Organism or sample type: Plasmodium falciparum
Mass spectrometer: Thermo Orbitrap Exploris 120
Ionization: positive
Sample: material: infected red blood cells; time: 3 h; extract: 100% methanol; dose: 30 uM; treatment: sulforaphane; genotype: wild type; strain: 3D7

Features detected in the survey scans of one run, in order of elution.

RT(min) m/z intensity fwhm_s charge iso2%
5.28 850.786 2.1e6 81 1 -
5.28 720.554 1.4e6 62 - -
5.28 871.758 1.4e6 76 - -
5.28 920.770 1.4e6 72 - -
5.28 904.831 9.7e5 83 - -
5.28 847.759 8.8e5 63 - -
5.28 860.770 5.0e5 70 1 -
5.28 910.787 4.6e5 48 - -
5.28 879.815 4.4e5 38 - -
5.28 821.742 3.1e5 33 - -
5.28 841.577 2.6e5 78 - -
5.28 865.805 2.3e5 17 - -
5.28 97.423 2.1e5 65 - -
5.28 761.518 2.0e5 5 - -
5.29 926.815 1.5e6 69 - -
5.29 888.801 5.4e5 73 - -
5.29 947.790 4.8e5 55 - -
5.29 183.160 2.5e5 28 - -
5.31 948.801 9.2e5 72 - -
5.31 259.202 6.0e5 45 - -
5.31 881.595 2.6e5 59 - -
5.31 973.805 2.4e5 47 - -
5.31 102.128 2.3e5 43 - -
5.32 950.818 1.0e6 77 - -
5.37 90.091 1.4e6 24 - -
5.37 863.790 4.4e5 64 - -
5.40 761.517 2.2e5 36 - -
5.41 820.738 5.6e5 59 - -
5.43 276.196 1.7e6 61 - -
5.43 81.619 1.2e6 46 - -
5.43 884.770 4.4e5 66 1 -
5.43 815.563 3.0e5 60 - -
5.45 921.774 9.0e5 67 - -
5.46 836.543 1.4e6 84 1 -
5.46 838.560 1.1e6 80 1 -
5.46 498.341 2.5e5 65 - -
5.48 911.789 2.5e5 64 - -
5.48 99.866 2.2e5 67 - -
5.49 199.180 4.6e5 37 - -
5.51 383.218 1.1e6 59 - -
5.51 233.915 8.3e5 39 - -
5.51 277.199 3.0e5 80 - -
5.51 855.579 2.1e5 60 - -
5.52 235.913 8.0e5 40 - -
5.52 625.237 2.6e5 37 - -
5.52 699.257 2.3e5 48 - -
5.55 813.547 1.8e6 79 - -
5.55 810.529 6.4e5 59 1 -
5.55 880.591 5.0e5 68 - -
5.55 854.575 3.7e5 57 - -
5.55 314.220 3.4e5 37 - -
5.55 974.816 2.2e5 16 - -
5.57 146.980 1.0e6 49 - -
5.57 401.248 3.1e5 47 - -
5.58 840.704 6.0e5 45 - -
5.58 365.207 5.4e5 71 - -
5.58 81.017 3.9e5 37 - -
5.58 884.613 2.5e5 33 - -
5.58 789.582 2.5e5 8 - -
5.58 384.221 2.3e5 65 - -
5.60 789.548 1.3e6 74 - -
5.60 114.066 2.8e5 51 - -
5.61 171.149 8.2e5 67 - -
5.61 814.557 6.0e5 80 - -
5.61 887.790 3.5e5 59 - -
5.63 87.401 7.3e5 6 - -
5.63 840.576 5.3e5 73 - -
5.63 274.274 2.1e5 59 - -
5.64 90.091 1.3e6 8 - -
5.64 179.039 8.9e5 58 - -
5.64 792.568 6.1e5 62 - -
5.66 452.322 4.6e5 107 - -
5.67 90.746 4.5e5 52 - -
5.67 179.035 2.5e5 61 - -
5.67 130.086 2.1e5 8 - -
5.67 80.025 2.0e5 33 - -
5.69 228.196 3.8e5 68 - -
5.69 279.093 2.7e5 32 - -
5.70 400.244 1.3e6 62 - -
5.70 784.513 3.7e5 32 - -
5.70 123.055 3.4e5 19 - -
5.73 241.155 3.2e5 45 - -
5.75 144.982 2.2e6 38 - -
5.75 402.268 1.8e6 63 - -
5.75 87.401 7.4e5 13 - -
5.75 278.211 2.2e5 47 - -
5.75 336.181 2.2e5 47 - -
5.78 786.529 6.5e5 65 - -
5.79 414.260 4.4e5 29 - -
5.79 87.841 2.3e5 69 - -
5.81 257.150 6.0e5 48 - -
5.82 90.745 5.0e5 8 - -
5.82 193.134 2.2e5 41 - -
5.82 119.052 2.0e5 43 - -
5.84 762.529 1.3e6 71 1 -
5.84 340.761 4.5e5 15 - -
5.84 243.207 3.4e5 27 - -
5.85 180.031 1.4e6 57 - -
5.89 313.176 3.5e5 24 - -
5.90 536.166 1.6e6 46 - -
5.90 74.060 6.1e5 18 - -
5.90 686.202 5.8e5 84 - -
5.90 813.631 3.5e5 16 - -
5.90 838.628 2.3e5 13 - -
5.90 789.572 2.2e5 5 - -
5.92 706.594 7.2e5 33 1 -
5.96 520.333 2.2e5 35 - -
5.98 87.519 5.5e5 36 - -
5.99 612.182 7.9e5 141 - -
5.99 703.615 2.7e5 22 - -
5.99 809.653 2.6e5 40 - -
6.01 842.719 1.4e6 76 - -
6.01 87.401 6.3e5 13 - -
6.01 538.163 3.4e5 40 - -
6.01 369.384 2.8e5 42 - -
6.01 90.186 2.6e5 45 - -
6.01 776.543 2.3e5 42 - -
6.02 799.669 1.5e6 56 - -
6.02 734.625 8.0e5 42 - -
6.02 90.746 6.9e5 12 - -
6.02 828.703 5.8e5 41 - -
6.02 830.720 5.2e5 29 - -
6.02 790.680 3.4e5 26 - -
6.02 208.170 2.4e5 28 - -
6.04 773.654 7.0e5 29 1 -
6.04 757.622 5.9e5 35 - -
6.04 730.594 4.8e5 24 - -
6.04 81.290 2.7e5 20 - -
6.05 87.519 6.4e5 8 - -
6.05 619.479 4.4e5 26 - -
6.05 703.615 3.6e5 5 - -
6.05 87.631 2.7e5 22 - -
6.07 90.410 2.2e6 36 - -
6.07 759.638 2.1e6 32 1 -
6.07 717.591 1.7e6 22 - -
6.07 90.634 1.4e6 60 - -
6.07 690.563 1.2e6 20 - -
6.07 827.700 1.1e6 66 - -
6.07 344.228 4.7e5 11 - -
6.07 628.437 3.6e5 31 - -
6.08 729.590 1.1e6 27 - -
6.08 207.124 8.8e5 54 - -
6.08 829.716 8.4e5 53 - -
6.08 300.202 4.8e5 10 - -
6.08 831.696 3.6e5 16 - -
6.08 256.176 3.0e5 20 - -
6.08 403.271 2.9e5 16 - -
6.08 735.629 2.6e5 26 - -
6.08 771.638 2.1e5 16 - -
6.10 75.502 2.1e6 4 - -
6.10 733.623 1.7e6 43 - -
6.10 786.655 1.6e6 46 - -
6.10 90.522 1.2e6 102 - -
6.10 78.287 1.1e6 21 - -
6.10 839.700 9.5e5 111 - -
6.10 215.175 8.7e5 43 - -
6.10 393.311 6.5e5 46 - -
6.10 216.232 4.7e5 10 - -
6.10 187.126 3.8e5 12 - -
6.10 247.057 2.4e5 21 - -
6.10 288.144 2.3e5 6 - -
6.10 248.165 2.3e5 31 - -
6.11 843.731 1.0e6 83 - -
6.11 627.433 9.1e5 46 - -
6.11 800.673 8.7e5 47 - -
6.11 564.359 3.4e5 4 - -
6.13 195.123 1.5e6 10 - -
6.13 239.149 1.0e6 22 - -
6.13 424.342 9.4e5 7 - -
6.13 243.170 7.4e5 8 - -
6.13 718.593 7.1e5 25 - -
6.13 114.091 5.2e5 25 - -
6.14 230.248 8.3e5 8 - -
6.14 719.569 5.6e5 6 3 -
6.16 522.356 1.7e6 6 - -
6.16 663.020 1.5e6 5 - -
6.16 202.217 1.2e6 7 - -
6.16 709.890 8.0e5 5 - -
6.17 676.428 2.0e6 5 - -
6.17 480.345 1.6e6 6 - -
6.17 715.004 1.2e6 5 - -
6.17 725.012 1.2e6 4 - -
6.17 719.786 1.2e6 7 - -
6.17 689.636 1.2e6 5 - -
6.17 666.311 1.2e6 4 - -
6.17 670.980 1.1e6 5 - -
6.17 680.874 1.1e6 5 - -
6.17 710.114 1.0e6 4 - -
6.17 695.438 1.0e6 5 - -
6.17 739.351 9.9e5 5 - -
6.17 442.327 9.8e5 4 - -
6.17 656.303 9.6e5 5 - -
6.17 508.377 9.0e5 6 - -
6.17 715.117 8.6e5 4 - -
6.17 702.543 8.3e5 5 - -
6.17 542.428 8.3e5 5 - -
6.17 685.032 7.5e5 9 - -
6.19 658.516 2.2e6 6 - -
6.19 482.325 2.1e6 4 - -
6.19 454.363 2.1e6 5 - -
6.19 693.838 2.0e6 5 - -
6.19 435.333 1.9e6 5 - -
6.19 662.919 1.9e6 5 - -
6.19 343.296 1.8e6 6 - -
6.19 228.173 1.7e6 5 - -
6.19 645.209 1.5e6 5 - -
6.19 695.326 1.5e6 7 - -
6.19 653.913 1.5e6 7 - -
6.19 695.549 1.4e6 5 - -
6.19 685.655 1.3e6 5 - -
6.19 113.337 1.3e6 4 - -
6.19 510.392 1.2e6 5 - -
6.19 654.115 1.2e6 7 - -
6.19 676.126 1.2e6 5 - -
6.19 667.221 1.1e6 5 - -
6.19 717.466 1.1e6 5 - -
6.19 482.360 1.0e6 5 - -
6.19 711.449 9.7e5 8 - -
6.19 690.770 9.4e5 6 - -
6.19 698.240 9.3e5 5 - -
6.19 198.149 9.2e5 11 - -
6.19 689.235 8.1e5 9 - -
6.19 680.651 7.6e5 6 - -
6.19 807.755 7.6e5 5 - -
6.19 137.346 6.8e5 4 - -
6.19 778.821 6.6e5 5 - -
6.20 469.339 2.0e6 5 - -
6.20 247.166 1.7e6 4 - -
6.20 75.501 1.6e6 6 - -
6.20 566.428 1.6e6 4 - -
6.20 368.425 1.6e6 4 - -
6.20 77.394 1.6e6 5 - -
6.20 710.554 1.6e6 6 - -
6.20 680.013 1.5e6 4 - -
6.20 695.506 1.4e6 4 - -
6.20 226.180 1.3e6 5 - -
6.20 654.014 1.3e6 5 2 -
6.20 660.234 1.3e6 4 - -
6.20 670.867 1.3e6 5 - -
6.20 658.616 1.2e6 6 - -
6.20 663.219 1.1e6 5 - -
6.20 369.238 1.1e6 7 - -
6.20 326.378 1.1e6 4 - -
6.20 81.017 1.1e6 3 - -
6.20 685.203 9.5e5 39 - -
6.20 239.139 9.3e5 72 - -
6.20 100.112 7.2e5 91 - -
6.20 739.467 5.5e5 6 - -
6.20 749.359 5.5e5 9 - -
6.22 442.266 2.0e6 3 - -
6.22 304.300 1.9e6 12 - -
6.22 412.797 1.8e6 4 - -
6.22 97.040 1.8e6 3 - -
6.22 302.305 1.3e6 7 - -
6.22 582.495 1.3e6 8 - -
6.22 246.170 1.3e6 4 - -
6.22 203.086 1.2e6 7 - -
6.22 284.331 1.1e6 6 - -
6.22 503.299 1.1e6 3 - -
6.22 356.327 1.0e6 5 - -
6.22 412.305 1.0e6 4 - -
6.22 212.092 1.0e6 3 - -
6.22 228.123 9.8e5 4 - -
6.22 459.271 9.1e5 4 - -
6.22 649.810 8.2e5 5 - -
6.22 808.664 6.9e5 5 - -
6.22 242.284 6.7e5 5 - -
6.23 178.144 1.2e6 6 - -
6.23 189.123 1.0e6 21 - -
6.23 720.555 9.6e5 26 - -
6.23 615.180 8.5e5 6 - -
6.23 610.318 6.8e5 3 - -
6.25 281.105 1.0e6 7 - -
6.25 816.651 4.7e5 23 - -
6.25 402.358 4.4e5 10 - -
6.25 806.570 3.8e5 37 - -
6.25 792.567 3.2e5 11 - -
6.26 748.586 1.0e6 23 - -
6.26 809.589 7.6e5 52 - -
6.26 842.719 7.5e5 35 - -
6.26 756.554 7.3e5 30 1 -
6.26 836.616 5.1e5 38 - -
6.26 229.155 5.0e5 13 - -
6.26 800.673 4.0e5 13 - -
6.26 90.746 3.5e5 27 - -
6.26 734.625 3.0e5 13 - -
6.26 729.591 3.0e5 13 - -
6.26 786.528 2.7e5 16 - -
6.26 312.362 2.7e5 6 - -
6.26 765.610 2.5e5 16 - -
6.26 815.636 2.5e5 4 - -
6.28 782.569 1.5e6 61 1 -
6.28 117.139 1.4e6 80 - -
6.28 802.688 9.1e5 28 - -
6.28 791.631 9.0e5 23 - -
6.28 802.633 4.8e5 24 1 -
6.28 767.542 3.1e5 45 - -
6.28 280.121 2.9e5 8 - -
6.28 773.590 2.8e5 35 - -
6.28 613.182 2.7e5 26 - -
6.28 87.519 2.6e5 23 - -
6.28 772.622 2.3e5 19 - -
6.30 84.510 2.1e6 53 - -
6.30 162.149 1.6e6 16 - -
6.30 87.625 1.4e6 20 - -
6.30 812.617 9.1e5 30 - -
6.30 271.075 7.6e5 9 - -
6.30 252.109 6.2e5 9 - -
6.30 745.557 5.5e5 48 - -
6.30 90.522 5.4e5 24 - -
6.30 124.039 5.2e5 12 - -
6.30 780.554 5.1e5 44 - -
6.30 776.614 4.0e5 32 1 -
6.30 717.525 3.5e5 18 - -
6.30 87.401 3.4e5 38 - -
6.30 101.071 3.4e5 9 - -
6.30 760.548 2.8e5 16 - -
6.30 384.221 2.4e5 7 - -
6.31 84.622 9.8e5 46 - -
6.31 87.736 6.9e5 29 - -
6.31 744.590 6.0e5 24 - -
6.31 81.619 5.0e5 27 - -
6.31 760.642 4.6e5 15 - -
6.31 207.124 4.3e5 78 - -
6.31 844.735 4.2e5 25 - -
6.31 748.620 3.7e5 10 - -
6.31 794.569 3.3e5 15 - -
6.31 679.462 3.1e5 98 - -
6.31 605.551 2.4e5 41 - -
6.31 680.429 2.3e5 5 - -
6.31 814.633 2.3e5 59 - -
6.33 785.589 1.1e6 46 - -
6.33 764.608 9.3e5 46 - -
6.33 839.701 4.3e5 29 - -
6.33 365.207 4.3e5 65 - -
6.33 834.600 3.8e5 29 - -
6.33 714.507 2.8e5 17 - -
6.33 839.564 2.5e5 36 - -
6.34 706.539 5.4e5 23 1 -
6.34 746.604 4.7e5 30 - -
6.34 830.720 3.2e5 22 - -
6.34 628.437 2.0e5 26 - -
6.36 257.150 4.4e5 77 - -
6.36 193.134 2.3e5 17 - -
6.37 259.202 8.7e5 26 - -
6.37 383.218 8.4e5 71 - -
6.37 768.554 6.3e5 47 - -
6.37 638.572 3.6e5 65 - -
6.37 314.280 3.3e5 22 - -
6.37 741.526 3.2e5 28 - -
6.37 74.060 2.7e5 65 - -
6.37 814.556 2.6e5 38 - -
6.37 99.055 2.1e5 6 - -
6.39 313.176 2.7e5 81 - -
6.39 645.408 2.5e5 8 - -
6.39 810.528 2.4e5 54 - -
6.40 168.069 2.3e5 28 - -
6.42 131.162 6.0e5 26 - -
6.42 749.589 5.0e5 35 - -
6.42 658.616 3.0e5 9 - -
6.43 90.091 2.1e6 14 - -
6.43 768.593 2.0e5 5 - -
6.45 152.071 1.0e6 10 - -
6.45 400.244 9.7e5 73 - -
6.45 742.539 5.2e5 35 - -
6.45 702.543 2.5e5 9 - -
6.45 213.095 2.4e5 15 - -
6.45 183.160 2.3e5 98 - -
6.45 715.851 2.3e5 10 - -
6.45 369.352 2.2e5 42 - -
6.46 239.149 3.4e5 82 - -
6.48 882.607 3.9e5 54 - -
6.48 680.554 2.4e5 9 - -
6.48 174.128 2.3e5 102 - -
6.48 648.629 2.0e5 21 - -
6.49 269.161 9.0e5 20 - -
6.51 194.085 5.2e5 30 - -
6.51 484.745 5.0e5 17 2 -
6.51 401.248 2.6e5 70 - -
6.52 658.415 2.8e5 11 - -
6.54 310.140 6.7e5 20 - -
6.54 168.065 6.4e5 12 - -
6.54 113.071 2.1e5 93 - -
6.55 90.634 5.3e5 4 - -
6.55 472.357 3.0e5 37 - -
6.55 675.870 2.7e5 7 - -
6.55 440.251 2.2e5 31 - -
6.57 232.154 8.5e5 11 - -
6.57 531.256 6.5e5 15 - -
6.57 194.067 3.5e5 10 - -
6.57 212.088 3.5e5 19 - -
6.57 259.165 3.0e5 69 - -
6.57 679.561 2.6e5 12 - -
6.57 453.309 2.2e5 24 - -
6.57 400.198 2.1e5 16 - -
6.59 636.403 3.6e5 5 - -
6.59 264.142 2.9e5 16 - -
6.60 537.166 4.4e5 101 - -
6.60 680.429 3.4e5 9 - -
6.62 90.634 5.0e5 18 - -
